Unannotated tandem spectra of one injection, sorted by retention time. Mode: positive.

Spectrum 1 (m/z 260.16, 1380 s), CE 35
114.951 107
117.987 130
128.152 21
142.905 999
170.102 13
188.023 10
189.064 13
198.145 12
200.156 21
203.209 11
212.058 14
214.165 231
215.156 11
223.915 19
230.136 26
232.109 79
233.109 14
242.006 324
243.076 26
251.164 14

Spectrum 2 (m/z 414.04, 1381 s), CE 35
233.237 13
236.032 48
267.227 13
293.998 127
300.938 10
306.116 19
324.097 999
333.217 15
342.018 13
354.239 17
370.273 12
372.297 99
377.983 26
379.171 21
387.143 102
396.207 337
405.099 158

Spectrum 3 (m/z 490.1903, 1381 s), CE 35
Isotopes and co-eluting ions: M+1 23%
165.944 14
310.079 29
311.261 45
329.112 20
407.402 11
449.856 19
454.230 11
455.280 38
472.256 198
473.199 999
482.158 28

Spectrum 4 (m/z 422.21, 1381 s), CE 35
260.145 13
320.283 12
326.312 13
331.988 20
338.250 755
350.163 47
368.215 166
386.142 88
404.099 999
412.810 20

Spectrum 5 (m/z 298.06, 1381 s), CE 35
101.904 19
135.993 16
152.133 17
163.005 69
199.031 44
207.887 491
220.250 12
226.178 27
243.845 31
252.277 28
255.138 15
261.204 37
262.155 29
262.998 20
269.131 19
270.139 12
271.200 21
279.207 203
280.019 271
280.790 12
288.964 999
289.950 16

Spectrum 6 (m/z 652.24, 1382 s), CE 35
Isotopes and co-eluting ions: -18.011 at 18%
292.207 23
310.232 36
328.066 13
454.280 54
472.218 123
490.228 78
563.273 14
568.727 21
580.274 17
598.395 15
615.695 22
616.317 147
634.265 999
634.960 10

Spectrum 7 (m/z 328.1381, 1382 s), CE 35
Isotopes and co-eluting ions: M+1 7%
119.976 46
165.984 23
274.097 48
292.063 557
310.128 999

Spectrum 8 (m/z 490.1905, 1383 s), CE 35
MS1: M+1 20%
166.043 13
167.100 11
310.133 57
311.170 60
328.086 16
329.212 19
407.310 12
437.196 14
454.023 14
455.156 64
472.300 367
473.234 999
482.486 17

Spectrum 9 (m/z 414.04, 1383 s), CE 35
234.179 17
236.109 46
282.128 14
288.273 31
293.967 160
301.327 27
302.305 16
306.334 14
318.339 14
324.071 999
359.112 14
365.828 22
367.253 13
372.374 60
378.133 99
387.251 59
395.405 219
396.211 402
397.117 15
402.004 25
405.255 154
407.453 19

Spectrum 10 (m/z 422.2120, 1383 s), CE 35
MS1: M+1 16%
233.124 12
287.099 11
338.226 540
341.850 15
350.228 33
368.257 119
386.250 38
387.902 21
400.193 11
404.127 999

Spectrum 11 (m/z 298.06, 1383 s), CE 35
144.889 29
162.811 72
166.184 13
199.023 31
207.955 425
234.241 13
238.149 15
252.163 22
271.192 23
280.061 308
280.805 16
282.304 13
289.025 999
289.727 29

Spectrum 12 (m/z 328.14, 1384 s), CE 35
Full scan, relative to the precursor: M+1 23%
120.015 44
166.015 17
274.085 42
282.143 15
292.099 463
310.103 999

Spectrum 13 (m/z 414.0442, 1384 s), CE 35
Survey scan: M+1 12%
236.139 26
282.260 16
294.102 145
297.997 23
301.138 17
306.172 24
323.998 999
336.044 10
366.040 30
368.311 22
372.230 100
378.272 41
382.241 15
387.147 46
395.241 123
396.087 390
401.336 21
405.193 97

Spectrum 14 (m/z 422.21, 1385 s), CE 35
287.205 36
332.147 19
338.290 687
350.205 38
368.257 205
386.093 59
404.269 999

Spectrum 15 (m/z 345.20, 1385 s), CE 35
183.169 78
213.061 11
244.169 381
255.253 26
262.171 999
299.000 15
308.952 20
327.165 144
336.188 20

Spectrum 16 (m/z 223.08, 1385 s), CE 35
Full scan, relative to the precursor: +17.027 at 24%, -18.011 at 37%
96.974 62
114.904 13
137.036 17
144.911 32
149.183 18
154.896 17
159.062 76
162.978 29
165.142 19
167.156 15
169.030 133
176.857 474
179.180 13
180.985 46
181.811 20
186.916 397
192.905 96
195.043 47
201.839 27
204.936 999
206.841 96
214.188 25

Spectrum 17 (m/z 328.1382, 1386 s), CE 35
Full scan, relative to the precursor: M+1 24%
119.940 28
274.096 30
282.182 10
292.216 368
310.083 999

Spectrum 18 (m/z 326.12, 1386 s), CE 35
126.926 48
144.959 64
145.862 45
162.928 73
163.851 59
198.969 39
224.001 40
236.118 137
253.994 105
259.252 75
259.934 102
268.166 143
269.147 715
270.274 143
271.341 58
272.127 314
280.088 46
289.282 286
289.959 999
308.089 502
309.120 49
317.126 31

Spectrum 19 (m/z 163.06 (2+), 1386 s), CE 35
84.954 46
96.901 39
99.090 22
100.725 17
102.833 42
106.913 28
114.912 89
116.946 924
117.988 15
126.999 129
134.864 148
144.959 999

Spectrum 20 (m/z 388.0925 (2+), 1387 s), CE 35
208.117 38
225.133 91
226.070 45
242.167 37
244.061 24
256.103 34
267.167 28
280.005 38
289.023 38
297.420 109
298.116 249
303.213 112
304.259 57
347.115 107
351.194 999
352.182 361
361.402 30
368.494 27
369.234 712
370.198 652
371.102 30
379.157 287

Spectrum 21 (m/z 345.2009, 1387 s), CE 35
99.922 24
142.095 11
183.103 66
244.185 468
255.081 26
262.083 999
291.265 14
299.164 21
303.253 14
309.227 31
327.156 223

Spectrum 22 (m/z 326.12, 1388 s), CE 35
144.860 56
146.015 48
162.930 51
163.990 69
213.150 39
223.873 29
230.000 30
235.104 32
236.005 44
248.176 39
253.938 51
259.912 137
268.126 207
269.167 748
270.244 60
272.028 253
289.332 252
289.960 999
291.079 31
307.300 97
308.211 374
316.733 62

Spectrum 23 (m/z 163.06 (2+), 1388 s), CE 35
80.889 11
84.973 44
86.931 10
96.873 32
106.949 25
114.856 79
116.918 988
126.969 149
134.846 154
144.951 999

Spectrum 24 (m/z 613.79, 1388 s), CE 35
325.225 100
362.211 91
416.249 180
425.257 88
433.899 120
443.280 184
458.330 220
481.111 155
487.116 629
494.148 152
515.982 149
534.440 108
540.919 162
566.619 118
568.448 270
569.457 114
571.387 119
577.374 141
595.191 447
596.146 999
599.531 105
604.190 399

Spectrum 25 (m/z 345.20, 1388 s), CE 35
99.944 33
183.104 104
212.920 14
244.211 477
255.184 36
262.081 999
263.324 10
273.243 10
285.326 28
309.127 11
327.168 171

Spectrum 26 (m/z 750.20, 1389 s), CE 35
364.382 107
409.853 91
551.444 393
570.594 384
587.671 266
600.536 107
629.350 108
643.749 449
659.710 360
661.134 91
665.163 372
666.490 190
690.722 99
702.047 530
713.976 154
723.336 67
731.593 999
732.290 731

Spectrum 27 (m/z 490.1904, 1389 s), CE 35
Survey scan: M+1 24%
166.109 19
292.178 10
310.230 119
328.092 31
454.264 46
472.185 999

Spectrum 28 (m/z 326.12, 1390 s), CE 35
144.849 45
145.876 23
163.817 78
218.121 43
223.131 24
236.017 60
241.920 42
247.996 25
254.134 53
260.186 23
268.085 178
269.155 699
270.274 142
272.013 298
280.150 32
281.184 22
289.194 148
289.892 999
291.044 74
295.853 26
308.088 394
316.821 49

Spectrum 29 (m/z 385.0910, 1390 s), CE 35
240.834 30
253.019 15
259.086 119
264.926 45
277.018 460
289.107 44
295.055 767
300.789 21
306.789 39
313.298 15
318.672 18
319.274 20
321.365 14
323.316 16
325.045 704
326.048 14
331.093 56
337.000 51
348.964 393
367.074 999
375.366 23
376.057 30

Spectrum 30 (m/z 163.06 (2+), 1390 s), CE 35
68.698 15
84.967 33
88.952 18
91.047 15
96.961 73
98.890 51
102.704 18
107.020 23
114.750 33
116.894 999
117.935 14
120.471 19
126.877 146
134.940 159
143.504 10
144.906 926

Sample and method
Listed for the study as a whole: food metagenome, blank sample
Mass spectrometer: LTQ-FT (Thermo Fisher Scientific)
Sample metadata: organism: food metagenome; food: Honey
Project: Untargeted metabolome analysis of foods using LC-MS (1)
